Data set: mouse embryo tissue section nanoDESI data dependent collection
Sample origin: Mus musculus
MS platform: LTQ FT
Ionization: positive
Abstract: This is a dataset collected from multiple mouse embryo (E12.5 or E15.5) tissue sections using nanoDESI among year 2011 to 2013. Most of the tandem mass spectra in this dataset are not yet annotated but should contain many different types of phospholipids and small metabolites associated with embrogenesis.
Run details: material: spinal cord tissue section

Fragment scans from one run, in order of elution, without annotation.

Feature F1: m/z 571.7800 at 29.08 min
# peak_mz, Abund
542.2848, 100
524.3131, 46
543.1726, 41
498.3066, 31
399.3022, 31
544.3519, 25
499.3904, 22
513.4525, 21
525.3828, 20
512.6135, 18
510.2455, 17
541.1124, 17
554.4449, 13
552.6479, 13
514.4480, 13
553.5699, 13
332.3124, 12
445.2905, 12
538.2535, 10
500.3508, 10
526.2979, 10
536.3396, 9

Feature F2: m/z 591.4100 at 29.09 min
# peak_mz, Abund
573.5280, 100
572.7071, 98
308.2062, 84
309.2828, 47
574.4827, 32
559.4960, 29
546.3754, 26
545.6787, 25
560.4239, 25
342.1216, 18
354.1314, 16
531.4692, 16
532.5676, 13
533.4399, 13
558.4729, 13
305.2733, 12
530.6760, 12
529.5146, 11
544.3948, 11
307.2331, 11
517.4113, 10
467.3490, 10

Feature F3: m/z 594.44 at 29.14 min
# peak_mz, Abund
561.3326, 100
311.2822, 63
547.2894, 52
575.5270, 45
576.3917, 44
509.3088, 26
468.3653, 25
519.2421, 25
562.3239, 22
535.1816, 21
563.4589, 21
565.1359, 20
534.3167, 20
343.2983, 20
354.4163, 19
469.2584, 19
533.2992, 18
481.3310, 18
577.3278, 18
355.2847, 17
520.3492, 15
548.2896, 15

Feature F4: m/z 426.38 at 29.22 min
# peak_mz, Abund
408.0413, 100
362.1014, 24
409.0437, 19
378.2021, 14
380.1901, 13
376.0598, 11
333.9330, 6
363.1393, 5
379.2557, 4

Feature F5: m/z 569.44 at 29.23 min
# peak_mz, Abund
524.1721, 100
542.3145, 92
551.4548, 46
569.4408, 44
399.2248, 41
550.3159, 36
507.1514, 33
510.4151, 31
458.1897, 28
540.3586, 26
498.3689, 26
206.0623, 23
457.1667, 23
541.4915, 22
385.2993, 22
497.0919, 20
465.4344, 19
445.3542, 19
513.4279, 19
537.2994, 18
509.2322, 18
552.2993, 18

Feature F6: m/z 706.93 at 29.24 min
# peak_mz, Abund
342.0999, 100
580.1456, 92
261.1148, 38
467.1620, 35
581.2202, 28
343.1082, 18
386.2931, 17
468.1844, 10
659.3374, 10
455.2647, 9
689.5372, 8
217.1767, 7
688.3156, 5
423.3673, 5
673.5282, 4
661.3820, 4

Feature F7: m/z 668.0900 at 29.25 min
# peak_mz, Abund
385.2068, 100
641.2555, 36
544.3859, 25
305.1680, 16
389.2383, 10
595.3690, 9
386.2364, 8
649.3937, 7
419.2720, 6
623.2481, 5
597.3745, 5
542.0013, 5
635.3864, 5
565.2731, 4
634.4742, 4

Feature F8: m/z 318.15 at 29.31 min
# peak_mz, Abund
261.1269, 100
291.2781, 80
274.8481, 49
217.0934, 44
273.1990, 40
247.1436, 37
192.2114, 33
286.1861, 33
245.2134, 32
218.1070, 27
289.1879, 27
175.8134, 25
259.1102, 23
191.0966, 22
277.2523, 22
285.1968, 21
226.2796, 21
257.2938, 19
262.2726, 19
165.1522, 14
257.9377, 14
204.0752, 13

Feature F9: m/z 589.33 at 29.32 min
# peak_mz, Abund
306.2029, 100
305.1761, 91
307.1432, 73
557.5809, 19
571.4938, 18
531.4355, 18
558.5270, 15
543.3204, 14
545.4730, 13
462.9074, 13
570.1345, 13
530.3234, 12
477.3082, 11
560.5132, 10
528.9427, 10
572.2812, 9
542.2866, 8
520.3138, 8
498.3574, 7
449.7445, 7
431.2974, 7
451.9425, 6

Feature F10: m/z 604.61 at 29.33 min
# peak_mz, Abund
575.2699, 100
529.2781, 74
499.2664, 45
531.3534, 27
576.2768, 23
574.5697, 19
528.4507, 18
530.3212, 18
485.2453, 16
483.1677, 16
478.2126, 15
431.3565, 13
385.2070, 11
513.1102, 10
430.3701, 9
585.4624, 9
500.2755, 9
571.4424, 9
305.1602, 8
586.4028, 8
308.2467, 7
439.2129, 7

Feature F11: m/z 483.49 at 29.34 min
# peak_mz, Abund
464.3890, 100
425.4680, 62
451.3103, 58
454.2433, 55
340.1393, 55
438.3288, 47
465.4459, 35
407.6894, 32
455.3578, 28
410.3930, 27
356.2584, 26
394.3394, 26
393.3943, 25
450.2451, 23
439.4864, 23
187.9953, 19
412.2987, 18
456.0419, 16
213.0542, 16
395.3195, 16
424.5139, 15
326.3109, 15

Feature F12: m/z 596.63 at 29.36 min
# peak_mz, Abund
580.0094, 100
534.0427, 80
277.1261, 41
346.0194, 31
413.3138, 30
435.2082, 29
407.9678, 22
358.2085, 16
471.2570, 15
578.3776, 14
550.1879, 14
509.4304, 13
551.4267, 11
563.3559, 9
414.3270, 9
577.3763, 8
347.2141, 8
490.1722, 7
523.2078, 7
472.1967, 7
409.3174, 6
569.3204, 6

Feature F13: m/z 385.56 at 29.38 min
# peak_mz, Abund
349.0807, 100
321.0422, 63
367.0151, 19
350.1467, 8
292.9857, 5
322.0714, 4

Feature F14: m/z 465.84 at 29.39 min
# peak_mz, Abund
433.3594, 100
447.2746, 82
338.0074, 75
365.3216, 74
393.4384, 63
437.3524, 57
446.4524, 56
341.2562, 55
405.1962, 50
401.4109, 49
319.2674, 49
313.2772, 48
438.3411, 48
432.3954, 44
406.4046, 43
330.3469, 42
407.3729, 42
200.1411, 38
409.1420, 36
444.7449, 35
431.0293, 33
355.3658, 32

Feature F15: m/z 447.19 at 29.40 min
# peak_mz, Abund
305.1522, 100
163.8865, 22
397.1466, 19
411.1983, 11
306.1544, 10
414.1326, 9
398.2375, 7
429.3396, 4

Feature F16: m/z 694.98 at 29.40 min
# peak_mz, Abund
412.1451, 100
413.2725, 83
311.3632, 26
663.5459, 24
676.2333, 22
677.3105, 21
661.5414, 19
635.4009, 18
385.3574, 17
309.1986, 16
411.2242, 15
305.0733, 15
649.3599, 14
386.2787, 12
636.3941, 10
633.4220, 8
675.1910, 8
570.2371, 8
668.4550, 8
389.2447, 8
283.3489, 7
634.4651, 7

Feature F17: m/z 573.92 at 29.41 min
# peak_mz, Abund
545.2294, 100
555.2159, 54
528.2511, 36
529.3577, 27
527.3036, 26
498.3456, 24
556.3585, 22
501.3188, 21
499.4865, 18
492.1570, 18
514.9635, 17
500.5369, 17
473.3864, 15
453.3151, 15
382.9563, 14
515.6260, 14
513.0824, 14
557.9078, 11
546.3698, 11
393.2091, 11
535.3878, 11
475.4396, 10

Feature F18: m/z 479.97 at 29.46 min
# peak_mz, Abund
461.4101, 100
405.1650, 75
447.3040, 68
451.2916, 58
421.4001, 40
450.5309, 39
375.2051, 34
354.2913, 31
435.4076, 27
419.3432, 25
433.4684, 23
407.3571, 22
359.2713, 21
404.2246, 20
353.3870, 19
374.0496, 17
462.2782, 16
307.3120, 15
403.0602, 15
406.3360, 14
452.3019, 13
338.0291, 13

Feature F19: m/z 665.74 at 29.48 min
# peak_mz, Abund
608.4260, 100
636.1412, 83
647.4011, 57
414.2168, 52
413.2354, 41
648.3298, 30
552.3347, 30
646.7719, 27
637.2791, 26
609.4066, 23
607.6475, 21
633.4981, 19
592.3269, 18
539.3456, 17
560.2834, 17
371.2586, 17
383.2007, 15
370.2069, 14
415.3507, 13
632.7646, 11
580.2963, 11
618.2664, 11

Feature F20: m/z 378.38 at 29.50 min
# peak_mz, Abund
359.2338, 100
319.2747, 80
345.2234, 52
349.2329, 50
333.2439, 48
316.2272, 47
350.3745, 42
332.2617, 37
320.3499, 36
331.2697, 34
360.3886, 33
317.2885, 29
346.2961, 21
207.2342, 20
306.3441, 20
291.2528, 19
305.2862, 18
348.1322, 17
318.1259, 16
276.1955, 14
200.1171, 14
236.2717, 13

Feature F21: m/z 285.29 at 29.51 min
# peak_mz, Abund
159.0950, 100
158.1264, 76
258.1407, 36
238.2266, 34
240.0885, 28
255.1117, 26
210.1730, 26
126.1110, 25
255.9620, 25
266.0032, 23
239.1183, 22
253.9136, 19
241.9844, 19
269.2164, 16
127.0860, 16
251.2639, 12
215.1667, 11
196.9871, 10
191.2103, 10
229.9601, 10
130.8982, 8
211.9804, 7

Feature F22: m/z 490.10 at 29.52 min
# peak_mz, Abund
431.2936, 100
471.3549, 95
472.3910, 52
307.3133, 36
445.3804, 33
443.1721, 33
429.2724, 33
473.4742, 32
457.2987, 30
430.3009, 26
446.3435, 21
461.1712, 21
306.2381, 21
444.3148, 19
305.2990, 18
453.3859, 17
432.4426, 15
433.5301, 15
427.3142, 15
458.4953, 15
391.1225, 13
417.4852, 13

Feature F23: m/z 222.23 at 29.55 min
# peak_mz, Abund
165.0995, 100
193.1522, 77
195.2172, 70
194.1152, 46
163.0701, 36
150.1431, 34
154.1826, 21
105.1027, 20
189.0541, 19
175.1260, 19
176.1646, 17
190.2020, 13
126.1674, 12
148.9000, 11
142.8515, 9
84.1011, 8
153.1669, 8
148.0514, 6
79.0404, 5
179.0718, 5
179.8125, 5
98.1350, 5

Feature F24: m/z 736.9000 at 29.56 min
# peak_mz, Abund
719.4019, 100
703.5732, 90
717.7809, 84
675.7904, 67
718.4919, 66
689.7094, 63
691.3987, 61
704.6285, 58
595.5575, 55
690.4327, 47
677.4145, 47
678.4669, 46
684.6857, 45
714.4861, 41
454.3738, 41
679.1948, 40
270.2902, 38
481.6579, 37
465.1139, 37
344.9781, 36
699.7006, 35
716.9315, 35

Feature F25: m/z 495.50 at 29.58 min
# peak_mz, Abund
467.2181, 100
476.4232, 44
448.2385, 43
450.2313, 42
462.3408, 38
261.2467, 32
437.3665, 31
353.2744, 30
337.1766, 26
463.5576, 25
466.2644, 23
391.1685, 20
449.3058, 20
382.3474, 19
451.1954, 18
435.4413, 17
452.2771, 17
423.3410, 16
468.1844, 15
407.2154, 15
432.1924, 15
369.2351, 14

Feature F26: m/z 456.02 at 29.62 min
# peak_mz, Abund
261.1364, 100
330.0078, 58
326.1219, 35
409.1378, 12
205.0152, 8
331.2221, 8
423.3316, 7
201.0328, 7
262.1042, 6
437.3698, 5
217.1435, 5
428.3853, 5
312.0633, 4
327.1875, 4
438.1951, 4
345.2955, 4
315.1860, 4

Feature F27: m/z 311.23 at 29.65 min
# peak_mz, Abund
282.1805, 100
264.2542, 92
280.2834, 57
265.9731, 50
238.2098, 43
294.2081, 40
222.0340, 35
263.1348, 35
281.2237, 34
268.2953, 33
253.1260, 30
279.2630, 29
137.0133, 25
293.2529, 23
208.1814, 23
265.0901, 21
251.2100, 21
237.1403, 18
292.1070, 18
262.1474, 18
223.1920, 17
236.1219, 17

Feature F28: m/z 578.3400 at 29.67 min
# peak_mz, Abund
520.0651, 100
548.9600, 81
533.3151, 77
559.9523, 69
505.2319, 68
560.7264, 67
517.2865, 64
532.5773, 62
559.0898, 58
557.7690, 57
534.5175, 56
379.1869, 55
531.2784, 54
295.0664, 49
549.6855, 49
453.3139, 48
550.8838, 46
467.4117, 45
394.9725, 44
463.4648, 41
546.3736, 40
518.1636, 38

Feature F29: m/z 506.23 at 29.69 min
# peak_mz, Abund
447.1375, 100
487.3904, 96
473.3409, 66
488.4767, 54
381.3602, 40
474.4803, 35
421.4177, 33
445.3114, 28
477.2811, 24
459.3440, 23
443.2365, 22
489.4785, 20
393.2729, 20
433.4158, 18
461.4377, 17
448.4801, 17
432.6881, 16
417.4044, 15
462.1838, 14
449.3889, 14
478.4302, 13
475.4611, 13

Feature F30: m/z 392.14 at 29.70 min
# peak_mz, Abund
266.0907, 100
265.0697, 57
313.1187, 56
359.1193, 48
332.0512, 35
363.1411, 34
264.1268, 32
333.2854, 22
331.2717, 14
330.1768, 14
149.0148, 14
364.2446, 12
314.2225, 12
360.2536, 11
267.1819, 10
373.3707, 9
334.2870, 8
319.2269, 8
346.3202, 8
270.9957, 7
301.1678, 7
345.1525, 6

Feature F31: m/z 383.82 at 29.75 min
# peak_mz, Abund
349.0339, 100
305.2262, 92
321.0837, 60
367.2002, 19
293.0725, 5

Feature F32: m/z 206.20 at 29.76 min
# peak_mz, Abund
147.0027, 100
179.2165, 12
177.1140, 10
140.0173, 7
112.1009, 5

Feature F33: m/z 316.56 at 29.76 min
# peak_mz, Abund
288.3436, 100
269.8179, 65
299.3015, 60
272.1730, 60
287.1891, 59
187.2223, 54
165.0566, 52
279.0374, 51
148.1213, 50
227.1207, 47
273.1330, 44
244.9590, 43
188.9273, 33
261.2617, 31
285.3237, 31
300.1375, 30
205.0884, 30
243.2018, 28
183.1566, 27
244.0817, 27
259.2429, 27
298.2353, 26

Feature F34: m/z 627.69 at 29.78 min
# peak_mz, Abund
599.2797, 100
609.4602, 70
345.1397, 49
569.3496, 49
598.4333, 46
608.3525, 45
594.3524, 43
501.3507, 34
582.4875, 26
580.2474, 23
596.3716, 21
581.2262, 21
595.4004, 21
566.3902, 19
600.1708, 19
583.4208, 19
500.5073, 18
502.4967, 18
539.2365, 18
543.5276, 17
568.2244, 16
555.6247, 16

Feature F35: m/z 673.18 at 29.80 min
# peak_mz, Abund
390.2070, 100
389.2076, 79
305.1707, 10
306.2740, 9

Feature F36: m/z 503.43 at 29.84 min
# peak_mz, Abund
474.2063, 100
485.3442, 96
484.3549, 61
486.3150, 51
445.3600, 37
430.2905, 34
456.1931, 30
458.3952, 30
475.3300, 29
395.1113, 29
459.3238, 29
471.2484, 27
443.3724, 25
398.2523, 24
470.2640, 24
377.2036, 23
444.2813, 20
391.0995, 19
457.1949, 18
442.1403, 16
441.0879, 15
359.1083, 14

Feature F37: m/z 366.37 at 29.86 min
# peak_mz, Abund
262.3031, 100
339.2700, 95
247.1339, 81
307.2550, 76
203.1158, 70
319.1068, 44
275.0092, 44
183.1520, 40
185.1839, 38
308.2515, 33
347.3121, 27
126.0043, 25
293.1939, 21
337.3411, 21
348.3131, 21
305.2125, 19
263.3100, 17
291.1619, 15
320.0681, 14
333.2547, 13
321.3198, 12
323.2011, 12

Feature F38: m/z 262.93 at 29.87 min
# peak_mz, Abund
234.0476, 100
190.1970, 32
216.1144, 26
136.9794, 17
149.0699, 15
235.0086, 13
245.1073, 6
150.1019, 6
222.1223, 5
217.2168, 4

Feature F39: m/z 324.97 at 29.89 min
# peak_mz, Abund
293.9911, 100
252.1066, 30
306.0456, 22
278.1940, 18
307.1072, 18
280.1548, 14
266.1920, 13
296.0987, 10
207.2494, 9
171.1557, 8
222.0997, 8
268.1143, 7
168.1969, 7
253.1096, 7
199.1301, 6
265.2022, 6
298.1376, 5
250.3122, 5
236.2118, 5
251.1038, 5

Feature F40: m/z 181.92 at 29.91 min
# peak_mz, Abund
155.0462, 100
127.0218, 21
84.0310, 16
100.0583, 9
154.0862, 7
151.1894, 4

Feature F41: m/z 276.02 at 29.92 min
# peak_mz, Abund
247.1872, 100
201.0311, 53
248.0285, 49
257.9745, 39
218.8994, 22
231.1014, 18
203.2532, 14
267.8459, 12
102.9873, 8
204.2338, 7
232.8768, 7
161.1329, 6
248.8550, 6
215.0913, 6
107.0249, 6
175.1556, 4

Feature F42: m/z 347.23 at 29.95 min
# peak_mz, Abund
163.9390, 100
205.9152, 53
320.2424, 47
301.3667, 39
329.1258, 39
276.0637, 30
222.0573, 28
108.0175, 25
302.2306, 25
289.3079, 23
315.3663, 23
319.1863, 19
199.8806, 19
221.0515, 18
208.0651, 15
314.3395, 15
284.8102, 14
259.2299, 13
303.3646, 13
254.2299, 13
165.0407, 12
235.2024, 12

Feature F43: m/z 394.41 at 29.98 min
# peak_mz, Abund
302.2927, 100
290.3365, 91
335.3234, 83
361.1690, 20
375.2566, 18
291.3382, 16
336.2965, 16
126.0303, 13
376.2738, 13
281.2164, 12
333.2203, 11
303.3151, 11
377.2784, 9
349.2313, 8
347.2722, 8
348.3470, 7
350.2784, 7
363.2878, 7
305.2242, 7
334.2396, 7
362.3293, 7
266.0974, 6

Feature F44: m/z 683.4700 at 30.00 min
# peak_mz, Abund
655.3490, 100
637.3052, 63
512.2885, 51
656.4327, 34
558.3179, 30
638.3569, 27
665.3318, 26
445.4267, 26
611.3661, 18
513.3637, 17
400.4290, 14
401.4095, 13
446.3841, 11
666.3597, 10
389.2349, 9
433.4449, 8
399.3195, 8
609.2458, 7
320.3713, 7
375.3147, 7
559.4478, 7
570.4243, 6

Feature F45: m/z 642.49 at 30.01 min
# peak_mz, Abund
595.2306, 100
569.2737, 77
568.1903, 34
597.2906, 32
596.2429, 30
570.2764, 23
523.2242, 22
609.4113, 16
549.1775, 15
359.2492, 14
624.3827, 13
585.5601, 12
412.3501, 12
563.3110, 11
389.2161, 11
610.3088, 11
491.2369, 10
623.3556, 9
613.2882, 9
625.5508, 9
524.3112, 9
335.4113, 9

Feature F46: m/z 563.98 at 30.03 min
# peak_mz, Abund
531.2920, 100
503.5890, 97
546.3736, 92
419.2395, 57
438.4181, 57
505.4048, 54
477.4826, 52
545.4606, 47
395.8963, 39
437.4178, 35
547.3160, 34
450.7423, 32
535.2316, 32
507.4365, 29
448.4266, 28
451.4368, 28
488.2881, 26
532.7203, 26
491.3251, 26
439.3395, 25
562.2957, 24
209.1945, 23
